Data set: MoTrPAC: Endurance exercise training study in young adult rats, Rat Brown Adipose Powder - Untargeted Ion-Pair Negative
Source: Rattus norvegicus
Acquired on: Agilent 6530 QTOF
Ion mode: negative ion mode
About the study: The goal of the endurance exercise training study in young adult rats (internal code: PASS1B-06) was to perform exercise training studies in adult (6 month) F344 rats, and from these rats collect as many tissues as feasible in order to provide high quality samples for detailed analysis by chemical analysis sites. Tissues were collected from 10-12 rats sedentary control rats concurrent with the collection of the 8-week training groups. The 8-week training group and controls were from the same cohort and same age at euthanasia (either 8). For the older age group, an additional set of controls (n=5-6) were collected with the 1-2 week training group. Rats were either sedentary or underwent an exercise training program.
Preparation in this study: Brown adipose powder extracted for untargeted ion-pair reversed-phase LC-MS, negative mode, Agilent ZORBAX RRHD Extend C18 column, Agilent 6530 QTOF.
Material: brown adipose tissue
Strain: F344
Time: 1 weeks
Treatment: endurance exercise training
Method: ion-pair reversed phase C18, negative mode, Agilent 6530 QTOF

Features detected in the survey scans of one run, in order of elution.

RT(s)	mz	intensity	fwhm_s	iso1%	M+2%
144	588.316	2.1e3	4	-	-
144	435.240	2.1e3	5	-	-
144	623.176	2.0e3	5	-	-
145	459.126	1.0e4	11	24	-
145	396.139	9.2e3	11	-	-
145	132.924	8.5e3	14	-	-
145	294.095	6.5e3	24	-	-
145	561.171	5.1e3	8	35	52
145	115.921	5.1e3	15	-	-
145	570.142	5.0e3	10	46	-
145	456.120	4.9e3	9	48	-
145	303.043	4.8e3	10	-	-
145	487.089	3.1e3	11	-	-
145	759.260	3.1e3	9	48	-
145	528.199	2.9e3	8	-	-
145	729.236	2.6e3	7	-	-
145	753.331	2.6e3	6	-	-
145	303.943	2.6e3	19	-	-
145	894.267	2.6e3	6	-	-
145	610.199	2.4e3	10	-	-
145	838.350	2.3e3	5	-	-
145	595.230	2.2e3	9	-	-
145	608.182	2.1e3	8	-	-
146	541.129	6.4e3	22	-	-
146	535.110	4.5e3	15	-	-
146	517.039	4.1e3	15	-	-
146	118.928	4.1e3	17	-	-
146	694.207	4.0e3	11	-	-
146	529.176	3.6e3	14	-	-
146	688.186	3.5e3	11	-	-
146	747.307	3.3e3	8	-	-
146	676.234	3.2e3	12	-	-
146	670.214	2.8e3	9	-	-
146	690.183	2.6e3	9	-	-
146	523.058	2.6e3	13	-	-
146	741.287	2.6e3	9	-	-
146	478.142	2.5e3	11	-	-
146	770.189	2.4e3	11	-	-
146	385.046	2.2e3	16	-	-
146	643.172	2.1e3	8	-	-
146	131.916	2.1e3	12	-	-
146	519.036	2.0e3	12	-	-
146	625.200	2.0e3	12	-	-
147	523.156	7.5e3	22	26	-
147	470.056	6.0e3	20	-	-
147	499.068	3.5e3	18	-	-
147	605.159	3.1e3	21	-	-
147	543.127	2.9e3	21	-	-
147	430.078	2.5e3	12	-	-
147	538.119	2.1e3	17	-	-
148	376.098	4.9e3	25	-	-
148	446.066	4.4e3	9	-	-
148	546.041	4.2e3	11	41	52
148	623.132	4.0e3	23	-	-
148	464.037	3.7e3	24	-	-
148	517.139	3.5e3	12	-	-
148	528.067	3.1e3	10	-	-
148	617.114	3.1e3	17	-	-
148	699.116	2.6e3	20	-	-
148	615.008	2.1e3	5	-	-
149	360.998	9.0e3	14	29	-
149	452.083	7.8e3	9	26	-
149	552.058	4.2e3	9	-	-
149	472.054	3.7e3	20	-	-
149	534.084	3.6e3	9	-	-
149	110.025	3.5e3	15	-	-
149	628.044	3.4e3	10	-	-
149	487.132	3.3e3	11	-	-
149	401.052	3.3e3	7	-	-
149	416.015	3.0e3	5	-	-
149	345.991	2.6e3	18	-	-
149	407.067	2.4e3	5	-	-
149	634.062	2.2e3	6	-	-
149	576.086	2.2e3	7	-	-
149	554.056	2.1e3	8	-	-
149	427.997	2.1e3	8	-	-
150	359.004	7.5e3	10	-	-
150	325.065	5.3e3	9	-	-
150	441.005	3.4e3	6	-	-
150	494.072	2.9e3	7	-	-
150	131.945	2.8e3	15	-	-
150	506.024	2.2e3	5	-	-
150	710.047	2.2e3	9	-	-
150	570.058	2.1e3	9	-	-
150	549.954	2.1e3	8	-	-
150	488.051	2.1e3	11	-	-
151	423.032	3.2e3	5	-	-
151	287.161	3.2e3	8	-	-
151	412.068	2.7e3	8	-	-
151	458.102	2.2e3	11	-	-
152	216.854	9.6e3	78	-	-
152	158.939	8.4e3	19	15	-
152	556.971	6.8e3	15	30	48
152	538.998	3.8e3	12	-	-
152	482.982	3.1e3	11	-	-
152	143.991	2.9e3	9	-	-
152	562.988	2.8e3	15	-	-
152	412.934	2.6e3	15	-	-
152	305.023	2.4e3	15	-	-
153	456.996	4.8e3	15	28	-
153	267.935	2.8e3	16	-	-
153	529.924	2.4e3	15	-	-
153	545.012	2.2e3	11	-	-
154	638.972	3.3e3	13	-	-
154	400.979	3.3e3	16	-	-
154	434.950	3.3e3	17	-	-
154	574.952	3.2e3	16	-	-
154	368.925	2.5e3	27	-	-
154	378.903	2.2e3	11	-	-
154	650.931	2.0e3	13	-	-
155	982.993	9.1e3	5	-	-
155	480.985	6.9e3	15	-	-
155	1079.939	6.0e3	5	-	-
155	291.989	4.9e3	17	-	-
155	498.983	4.8e3	13	-	-
155	1035.937	4.5e3	5	-	-
155	1062.019	3.9e3	4	-	-
155	1155.981	3.7e3	4	-	-
155	296.900	3.3e3	13	-	-
155	476.962	3.1e3	15	-	-
155	429.949	2.9e3	16	-	-
155	534.925	2.6e3	8	-	-
155	632.954	2.4e3	12	-	-
155	394.960	2.3e3	18	-	-
155	554.876	2.1e3	12	-	-
156	381.009	8.8e3	16	-	-
156	516.954	4.7e3	17	-	-
156	340.994	3.7e3	13	-	-
156	249.978	3.2e3	20	-	-
156	720.978	2.4e3	11	-	-
156	592.937	2.4e3	14	-	-
156	532.925	2.3e3	13	-	-
156	440.968	2.3e3	19	-	-
156	545.017	2.3e3	10	-	-
156	494.937	2.1e3	15	-	-
156	550.888	2.0e3	12	-	-
157	398.982	7.3e3	15	22	-
157	316.979	7.0e3	15	-	-
157	236.972	6.6e3	18	-	-
157	474.968	6.5e3	16	-	-
157	463.012	6.5e3	13	-	-
157	422.998	4.6e3	13	-	-
157	232.870	4.5e3	15	-	-
157	416.978	3.4e3	13	-	-
157	318.975	3.2e3	13	-	-
157	576.938	3.2e3	14	-	-
157	217.854	2.8e3	64	-	-
157	580.985	2.7e3	13	-	-
157	598.958	2.7e3	15	-	-
157	492.949	2.7e3	14	-	-
157	435.965	2.6e3	15	-	-
157	387.027	2.4e3	13	-	-
158	392.965	5.6e3	17	-	-
158	505.001	3.0e3	11	-	-
158	334.976	2.5e3	14	-	-
158	447.921	2.2e3	14	-	-
158	472.865	2.2e3	12	-	-
158	234.865	2.2e3	12	-	-
158	656.953	2.1e3	12	-	-
159	511.951	2.6e3	16	-	-
159	510.935	2.4e3	11	-	-
159	518.952	2.4e3	11	-	-
159	396.876	2.1e3	12	-	-
163	276.942	2.3e3	16	-	-
169	982.002	3.0e3	22	-	-
171	418.140	3.2e3	5	-	-
180	327.004	2.0e3	13	-	-
181	129.061	5.0e3	11	-	-
181	305.023	3.7e3	12	-	-
181	287.050	2.2e3	11	-	-
191	387.116	3.0e3	8	-	-
199	296.901	2.1e3	33	-	-
200	516.955	4.2e3	36	-	-
200	434.951	3.8e3	36	-	-
201	130.944	4.3e3	48	-	-
202	498.983	4.5e3	36	-	-
202	176.988	2.7e3	8	-	-
202	440.969	2.6e3	32	-	-
202	118.926	2.5e3	36	-	-
202	505.000	2.4e3	44	-	-
202	394.961	2.2e3	33	-	-
203	158.939	8.0e3	37	-	-
203	340.994	3.8e3	41	-	-
203	352.948	2.1e3	26	-	-
203	538.998	2.1e3	28	-	-
204	422.997	4.1e3	37	-	-
204	511.952	3.5e3	25	-	-
204	598.958	2.9e3	28	-	-
204	558.962	2.4e3	35	-	-
204	576.938	2.3e3	35	-	-
206	474.968	5.2e3	37	-	-
206	365.919	3.9e3	38	-	-
206	556.970	3.3e3	37	-	-
206	416.979	3.1e3	36	-	-
206	334.977	2.6e3	36	-	-
206	494.935	2.1e3	36	-	-
207	580.986	2.2e3	17	-	-
208	232.869	3.3e3	30	-	-
208	456.995	3.3e3	36	-	-
208	447.921	3.1e3	34	-	-
208	189.957	2.6e3	26	-	-
208	518.952	2.5e3	27	-	-
208	455.994	2.1e3	30	-	-
210	318.976	2.6e3	35	-	-
212	410.939	2.5e3	32	-	-
213	492.945	2.4e3	37	-	-
213	134.895	2.3e3	15	-	-
214	463.012	3.5e3	35	-	-
214	529.924	3.2e3	35	-	-
214	638.973	2.1e3	31	-	-
215	400.979	2.5e3	22	-	-
216	249.978	5.4e3	37	-	-
216	353.963	2.5e3	10	-	-
216	367.914	2.5e3	23	-	-
216	531.917	2.4e3	33	-	-
217	435.965	3.1e3	36	-	-
217	251.974	2.3e3	27	-	-
217	482.981	2.0e3	35	-	-
218	347.947	3.5e3	32	-	-
218	574.949	3.0e3	37	-	-
219	267.935	3.9e3	24	-	-
219	443.035	3.7e3	11	-	-
219	425.062	3.4e3	10	-	-
219	476.965	2.5e3	7	-	-
219	535.153	2.3e3	7	45	-
220	291.989	7.4e3	34	19	-
220	429.949	4.3e3	35	-	-
220	349.077	4.1e3	10	20	-
221	440.027	2.5e3	9	-	-
222	117.929	3.1e3	17	-	-
223	244.013	2.1e3	6	-	-
224	214.989	2.5e3	4	-	-
225	337.062	5.6e3	12	14	-
225	522.063	3.0e3	5	-	-
226	700.046	2.8e3	11	-	-
227	349.019	8.0e3	11	-	-
227	515.046	5.6e3	10	51	-
227	366.999	3.7e3	15	-	-
227	500.080	2.7e3	9	28	-
228	215.961	9.5e3	7	15	-
228	201.981	5.5e3	8	-	-
228	227.960	4.4e3	7	-	-
228	102.056	3.8e3	10	-	-
228	351.015	3.4e3	12	-	-
228	678.064	3.0e3	10	36	-
229	132.924	7.2e3	7	-	-
229	115.921	4.8e3	8	-	-
229	478.099	3.2e3	8	-	-
229	100.933	2.9e3	7	-	-
229	128.035	2.2e3	8	-	-
230	346.011	9.4e3	12	33	-
230	99.926	6.0e3	14	-	-
231	414.127	5.0e3	12	26	-
232	168.028	3.5e3	7	-	-
232	706.063	2.1e3	5	-	-
233	353.028	5.5e3	13	20	-
233	371.001	3.8e3	12	14	-
233	537.028	3.0e3	6	-	-
233	147.049	2.4e3	13	-	-
233	540.036	2.1e3	5	-	-
233	368.000	2.0e3	9	-	-
234	436.109	2.9e3	6	-	-
234	244.015	2.8e3	6	-	-
235	267.074	6.4e3	7	-	-
236	326.018	2.7e3	8	-	-
237	408.020	2.4e3	7	-	-
237	199.852	2.3e3	6	-	-
237	425.992	2.0e3	16	-	-
238	216.854	4.3e3	27	-	-
239	400.982	2.1e3	22	-	-
239	318.976	2.0e3	23	-	-
240	429.949	4.5e3	24	-	-
240	118.926	3.1e3	25	-	-
240	463.012	2.9e3	20	-	-
240	400.978	2.3e3	19	-	-
240	605.911	2.3e3	23	-	-
241	236.972	5.4e3	26	-	-
241	232.870	3.8e3	25	-	-
241	422.996	3.2e3	22	-	-
241	516.955	3.0e3	22	-	-
241	434.950	3.0e3	24	-	-
241	455.995	2.7e3	25	-	-
241	334.977	2.2e3	16	-	-
242	299.006	7.1e3	23	-	-
242	529.924	4.0e3	24	36	-
242	435.965	3.2e3	22	-	-
242	456.996	3.2e3	21	-	-
242	289.883	2.4e3	24	-	-
242	476.966	2.2e3	20	-	-
242	538.998	2.1e3	22	-	-
243	59.014	2.5e3	17	-	-
243	598.957	2.1e3	20	-	-
244	511.952	4.4e3	19	-	-
244	480.985	4.0e3	20	-	-
245	398.982	5.5e3	20	-	-
245	447.922	4.4e3	25	24	-
245	574.948	2.9e3	24	-	-
245	416.978	2.7e3	21	-	-
245	492.945	2.7e3	20	-	-
245	576.940	2.4e3	18	-	-
245	494.939	2.0e3	23	-	-
245	412.933	2.0e3	27	-	-
246	392.965	5.1e3	23	-	-
246	374.993	4.7e3	23	-	-
246	592.939	2.1e3	21	-	-
247	141.017	9.5e3	23	-	-
247	368.925	2.1e3	25	-	-
248	117.929	3.2e3	15	-	-
248	394.961	2.8e3	23	-	-
248	124.008	2.3e3	26	-	-
248	340.993	2.3e3	24	-	-
249	130.944	4.7e3	24	-	-
249	244.015	2.9e3	7	-	-
250	556.970	3.3e3	22	-	-
252	267.935	5.0e3	25	-	-
252	381.009	4.4e3	22	-	-
252	498.982	3.0e3	20	-	-
252	251.975	2.5e3	24	-	-
253	474.968	4.2e3	23	-	-
253	367.915	3.3e3	24	-	-
253	353.963	2.4e3	24	-	-
253	532.924	2.1e3	20	-	-
254	316.979	4.7e3	25	-	-
254	531.922	2.4e3	23	-	-
254	611.926	2.2e3	21	-	-
255	347.947	4.1e3	25	-	-
255	232.975	2.5e3	23	-	-
255	413.983	2.3e3	24	-	-
255	534.928	2.0e3	23	-	-
257	282.085	3.2e3	6	-	-
260	442.069	2.9e3	6	-	-
260	342.970	2.3e3	8	-	-
260	200.973	2.2e3	12	-	-
261	287.049	1.0e4	6	9	-
261	132.030	1.0e4	8	7	-
261	231.956	6.6e3	7	-	-
261	303.015	5.8e3	8	14	-
261	320.987	4.6e3	6	-	-
261	472.999	4.0e3	6	-	-
261	143.975	2.1e3	6	-	-
262	317.980	7.3e3	7	32	-
262	436.053	5.9e3	6	-	-
262	115.921	2.6e3	7	-	-
262	244.963	2.5e3	10	-	-
262	324.997	2.2e3	6	-	-
262	458.034	2.1e3	7	-	-
262	146.939	2.0e3	8	-	-
264	386.988	3.0e3	12	-	-
264	480.946	2.2e3	9	-	-
264	247.972	2.0e3	9	-	-
265	100.933	2.3e3	15	-	-
266	229.999	4.0e3	12	-	-
267	199.851	2.3e3	19	-	-
269	410.937	3.0e3	11	-	-
269	412.932	2.2e3	7	-	-
270	531.921	2.6e3	10	-	-
270	480.984	2.3e3	9	-	-
271	398.982	3.7e3	12	-	-
271	474.967	3.6e3	11	-	-
271	232.869	2.6e3	13	-	-
271	492.947	2.0e3	19	-	-
272	374.993	4.0e3	10	-	-
272	463.013	2.1e3	7	-	-
273	365.136	4.7e3	10	-	-
273	516.954	2.4e3	12	-	-
274	456.995	2.3e3	10	-	-
274	434.950	2.2e3	12	-	-
274	605.908	2.1e3	12	-	-
275	342.984	2.2e3	7	-	-
276	197.032	1.1e4	12	-	-
276	165.006	9.3e3	12	-	-
276	166.013	2.6e3	10	-	-
277	266.947	5.4e3	7	-	-
277	282.956	2.0e3	7	-	-
278	335.050	5.6e3	7	-	-
278	528.060	2.0e3	13	-	-
279	337.026	9.2e3	9	36	-
279	322.061	7.7e3	10	21	-
279	509.122	3.1e3	7	-	-
279	173.102	2.4e3	6	-	-
279	498.017	2.4e3	12	-	-
279	461.025	2.3e3	8	-	-
279	464.035	2.2e3	8	-	-
279	509.028	2.1e3	8	-	-
280	442.084	7.5e3	7	-	-
280	351.133	5.8e3	7	25	-
280	500.001	5.3e3	5	-	-
280	427.119	4.6e3	7	33	-
280	370.077	4.4e3	8	-	-
280	340.034	4.4e3	8	27	49
280	445.092	4.2e3	7	-	-
280	443.088	4.2e3	5	-	-
280	124.009	3.7e3	11	-	-
280	422.037	3.6e3	10	-	-
280	419.029	3.3e3	9	-	-
280	448.041	2.6e3	7	-	-
280	569.092	2.6e3	6	-	-
280	524.088	2.5e3	5	-	-
280	103.921	2.4e3	6	-	-
280	551.117	2.2e3	5	-	-
